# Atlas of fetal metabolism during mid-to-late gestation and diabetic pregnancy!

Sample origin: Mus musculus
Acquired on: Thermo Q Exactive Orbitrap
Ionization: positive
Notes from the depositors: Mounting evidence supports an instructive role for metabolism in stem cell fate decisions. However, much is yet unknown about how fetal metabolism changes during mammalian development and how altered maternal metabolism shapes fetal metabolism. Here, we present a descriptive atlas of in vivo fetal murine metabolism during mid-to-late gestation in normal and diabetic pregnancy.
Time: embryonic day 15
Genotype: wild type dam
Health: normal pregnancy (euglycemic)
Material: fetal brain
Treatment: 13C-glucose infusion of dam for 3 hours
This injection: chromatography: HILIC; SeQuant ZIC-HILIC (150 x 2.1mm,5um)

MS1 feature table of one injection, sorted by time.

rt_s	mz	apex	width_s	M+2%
1340	251.977	2.2e4	179	-
1340	212.073	2.1e4	48	-
1340	95.040	1.2e4	176	-
1340	212.121	8.7e3	61	-
1340	174.013	7.3e3	159	-
1340	335.906	5.9e3	31	-
1340	275.956	5.1e3	149	-
1340	84.045	4.6e3	107	-
1340	226.107	3.3e3	21	-
1344	260.997	8.0e3	156	-
1344	113.060	5.3e3	211	-
1344	127.075	3.6e3	21	-
1347	166.046	7.6e4	221	-
1347	140.997	1.9e4	214	-
1347	396.909	8.0e3	149	-
1347	218.984	6.3e3	152	-
1347	375.924	5.5e3	135	-
1347	189.122	4.2e3	86	-
1351	182.023	6.4e4	218	-
1351	141.050	4.6e4	204	-
1351	163.032	1.5e4	166	-
1351	171.088	6.1e3	86	-
1351	124.004	5.2e3	149	-
1351	142.122	4.7e3	27	-
1351	279.092	4.1e3	34	-
1354	168.043	1.2e4	214	-
1354	164.128	4.6e3	21	-
1354	174.076	4.6e3	48	-
1357	137.983	4.5e4	166	-
1357	122.006	4.4e4	166	-
1357	120.972	4.0e4	166	-
1357	97.992	4.0e4	193	-
1357	136.949	2.0e4	162	-
1357	291.067	1.9e4	151	-
1357	275.090	1.7e4	162	-
1357	96.957	1.6e4	159	-
1357	197.008	1.2e4	152	-
1357	239.963	9.8e3	152	-
1357	143.030	7.5e3	194	-
1357	261.945	7.5e3	149	-
